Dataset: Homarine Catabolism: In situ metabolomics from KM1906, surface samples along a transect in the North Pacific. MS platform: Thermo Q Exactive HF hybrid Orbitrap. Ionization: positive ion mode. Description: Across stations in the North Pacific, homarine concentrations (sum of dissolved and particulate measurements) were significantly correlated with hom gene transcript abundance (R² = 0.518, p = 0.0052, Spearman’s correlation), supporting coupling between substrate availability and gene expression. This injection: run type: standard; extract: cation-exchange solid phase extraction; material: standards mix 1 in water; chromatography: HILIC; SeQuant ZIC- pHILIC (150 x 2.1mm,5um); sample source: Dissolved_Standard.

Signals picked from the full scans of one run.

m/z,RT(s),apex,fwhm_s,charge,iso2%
249.106,161,3.8e5,34,-,-
265.080,161,2.9e5,34,1,-
286.070,161,2.0e5,38,-,-
243.098,166,1.6e5,28,-,-
287.062,167,1.3e5,36,-,-
170.093,187,1.7e5,28,1,-
112.062,194,2.0e5,14,-,-
62.061,201,3.0e5,24,-,-
132.066,226,1.6e5,6,-,-
118.123,229,1.5e5,33,-,-
118.087,232,8.8e5,189,-,-
132.066,234,3.9e5,8,-,-
207.018,240,2.5e5,392,-,-
132.066,241,5.2e5,33,-,-
193.002,244,2.0e5,404,-,-
277.200,248,2.1e5,629,-,-
118.123,248,1.4e5,9,-,-
358.202,249,1.3e5,188,-,-
338.342,250,1.1e6,740,1,-
76.040,250,2.5e5,39,-,-
318.166,250,2.0e5,23,-,-
139.988,250,1.8e5,307,-,-
207.124,251,6.3e5,479,-,-
111.092,251,2.9e5,157,-,-
313.144,252,1.9e5,541,-,-
141.114,252,1.3e5,9,-,-
62.061,253,3.9e5,119,-,-
233.152,253,5.1e5,9,-,-
104.071,259,1.1e6,6,-,-
92.038,260,1.1e6,269,1,-
114.092,262,4.5e5,23,-,-
144.102,265,1.9e5,43,-,-
431.385,265,1.3e5,107,-,-
61.040,266,2.1e5,40,-,-
231.238,266,1.5e5,42,-,-
120.081,267,1.4e6,9,-,-
178.986,268,1.5e5,387,-,-
234.159,269,1.4e6,45,-,-
83.061,269,1.2e6,269,-,-
130.159,269,3.7e5,335,-,-
